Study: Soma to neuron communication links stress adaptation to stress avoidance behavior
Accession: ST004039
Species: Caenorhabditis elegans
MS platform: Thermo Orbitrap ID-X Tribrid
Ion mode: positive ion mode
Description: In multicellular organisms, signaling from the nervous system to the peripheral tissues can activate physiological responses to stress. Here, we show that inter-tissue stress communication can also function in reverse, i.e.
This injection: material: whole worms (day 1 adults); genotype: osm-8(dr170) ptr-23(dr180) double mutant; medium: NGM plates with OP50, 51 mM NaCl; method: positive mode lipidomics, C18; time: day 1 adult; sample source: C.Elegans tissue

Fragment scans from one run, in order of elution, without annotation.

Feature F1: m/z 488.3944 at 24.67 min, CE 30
M/Z	I(rel)
88.1120	100
138.3953	85
161.5527	85
450.4091	91

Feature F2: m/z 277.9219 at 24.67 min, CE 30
M/Z	I(rel)
62.4915	24
65.8065	26
107.9668	100
122.7937	24
146.1533	35
162.1856	23

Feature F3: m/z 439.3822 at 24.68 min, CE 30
M/Z	I(rel)
139.9883	97
231.1940	78
239.1494	100
315.6842	91
341.1516	99
369.9246	93

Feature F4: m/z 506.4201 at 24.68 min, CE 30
M/Z	I(rel)
88.1120	100
141.1098	44
448.9526	43
453.6518	50
468.3984	54

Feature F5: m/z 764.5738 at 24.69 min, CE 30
M/Z	I(rel)
102.1275	100
449.7318	3

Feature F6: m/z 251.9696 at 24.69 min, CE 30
M/Z	I(rel)
58.5587	19
58.5631	17
102.1273	100
105.2284	18
106.5376	19
115.9902	20
120.7358	19
137.4735	17
148.2765	21

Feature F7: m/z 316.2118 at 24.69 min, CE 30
M/Z	I(rel)
57.4664	100
61.6840	80
151.2474	89
263.5537	88

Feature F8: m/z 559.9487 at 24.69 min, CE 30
M/Z	I(rel)
88.2318	40
96.3700	47
111.5116	43
152.0248	49
543.9030	100

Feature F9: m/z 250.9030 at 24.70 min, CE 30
M/Z	I(rel)
80.9481	22
107.9669	23
118.1225	59
127.1599	19
132.1375	100
133.1420	83
184.1503	19
187.9597	20
232.2313	19

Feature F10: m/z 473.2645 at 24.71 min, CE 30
M/Z	I(rel)
59.0603	100
63.1187	25
86.2451	22
107.4538	23
124.6121	19
139.4522	21
195.3245	23
197.6704	20
292.6175	21

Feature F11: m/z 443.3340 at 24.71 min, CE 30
M/Z	I(rel)
263.9920	16
271.9286	15
317.7407	15
340.9109	14
443.3344	100

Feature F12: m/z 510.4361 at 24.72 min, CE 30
M/Z	I(rel)
56.2147	96
277.3150	92
363.3696	100

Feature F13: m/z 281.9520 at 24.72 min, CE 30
M/Z	I(rel)
61.9411	41
77.9747	39
104.9921	100

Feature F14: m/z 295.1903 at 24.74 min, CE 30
M/Z	I(rel)
64.6015	93
72.2161	100
103.4736	85
103.8235	87
111.6627	77
121.7425	83
219.0330	78
285.0126	90

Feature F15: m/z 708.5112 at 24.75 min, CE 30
M/Z	I(rel)
112.0074	24
168.9163	24
227.8049	27
251.9384	27
347.2784	26
495.2665	95
551.3302	100
586.8275	27
607.3909	81
702.4346	28

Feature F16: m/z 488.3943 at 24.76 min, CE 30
M/Z	I(rel)
74.0963	100
208.0964	93
466.8494	96

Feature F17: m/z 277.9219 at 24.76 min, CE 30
M/Z	I(rel)
107.9668	100
132.1394	33
141.8759	25
146.1541	45
180.2206	28

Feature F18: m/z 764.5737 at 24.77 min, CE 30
M/Z	I(rel)
102.1274	100
487.0054	3

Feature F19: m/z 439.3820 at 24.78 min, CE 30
M/Z	I(rel)
85.0258	64
88.1119	64
89.0592	100
133.1509	69
351.0444	59
362.0583	61

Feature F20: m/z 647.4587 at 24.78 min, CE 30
M/Z	I(rel)
75.0471	21
190.9004	20
317.2141	22
602.8021	22
647.4631	100

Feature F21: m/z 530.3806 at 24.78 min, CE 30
M/Z	I(rel)
274.8267	100
286.0657	99

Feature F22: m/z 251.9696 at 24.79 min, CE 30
M/Z	I(rel)
99.9900	20
102.1274	100
129.0783	19
212.9379	20

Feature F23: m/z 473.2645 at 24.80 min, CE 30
M/Z	I(rel)
59.0604	100
91.9582	20
94.8824	20
457.4926	25

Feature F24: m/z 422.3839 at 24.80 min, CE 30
M/Z	I(rel)
52.9504	100
256.2466	99
318.7849	96
377.8910	90

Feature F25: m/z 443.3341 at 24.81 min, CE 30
M/Z	I(rel)
62.5685	13
71.0068	13
79.4618	15
259.5728	13
443.3345	100

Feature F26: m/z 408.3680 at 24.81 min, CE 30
M/Z	I(rel)
72.9325	90
88.3034	88
169.1996	100
201.6978	94

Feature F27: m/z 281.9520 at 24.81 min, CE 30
M/Z	I(rel)
54.1481	42
65.5278	42
93.9965	45
104.9920	100
136.3217	49
155.6065	44
168.5165	43

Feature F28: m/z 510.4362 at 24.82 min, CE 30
M/Z	I(rel)
82.2015	92
89.7685	100
165.8014	87
175.4836	92
194.8193	83

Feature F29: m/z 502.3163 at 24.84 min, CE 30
M/Z	I(rel)
55.0495	26
57.3540	28
84.9341	28
88.1117	100
89.7953	24

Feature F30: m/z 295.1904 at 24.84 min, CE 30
M/Z	I(rel)
51.6285	94
60.1965	93
60.7695	92
198.4763	88
202.4077	100

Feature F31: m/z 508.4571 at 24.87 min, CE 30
M/Z	I(rel)
79.0300	42
88.1120	100
121.0273	51
157.0378	46
253.0176	46

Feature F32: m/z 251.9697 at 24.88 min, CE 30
M/Z	I(rel)
91.0793	22
102.1276	100
114.9293	22
121.0424	21
181.0728	23
188.8065	22

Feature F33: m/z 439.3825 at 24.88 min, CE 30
M/Z	I(rel)
84.6978	100
210.2950	80
211.0759	84
236.0034	83
256.2008	98

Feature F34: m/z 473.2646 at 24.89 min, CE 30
M/Z	I(rel)
55.7951	32
57.3268	35
59.0605	100
59.8395	41
61.6756	39
85.7770	34
92.5134	37
275.2975	31

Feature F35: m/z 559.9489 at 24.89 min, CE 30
M/Z	I(rel)
76.9417	32
86.8381	37
525.8969	35
543.9074	100

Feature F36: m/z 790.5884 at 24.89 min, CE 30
M/Z	I(rel)
89.0595	100
90.9465	51
133.0859	77
226.9087	48
526.2188	51
640.7790	51
735.8986	57

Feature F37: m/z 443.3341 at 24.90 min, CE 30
M/Z	I(rel)
50.1943	17
50.2481	16
50.4261	19
53.8915	16
96.5356	15
291.5391	18
443.3368	100

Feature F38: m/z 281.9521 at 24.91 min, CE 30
M/Z	I(rel)
104.9923	100
114.9299	43
122.2919	43
220.2477	38

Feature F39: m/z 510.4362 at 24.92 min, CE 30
M/Z	I(rel)
85.6782	90
89.3112	80
225.5604	93
231.2796	92
353.1683	100

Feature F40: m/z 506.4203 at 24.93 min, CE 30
M/Z	I(rel)
56.7250	51
67.5919	38
71.6611	46
88.1120	100
94.7384	39
100.4717	37
108.0095	41
115.8689	43
186.4033	40
261.5454	47
464.5925	42
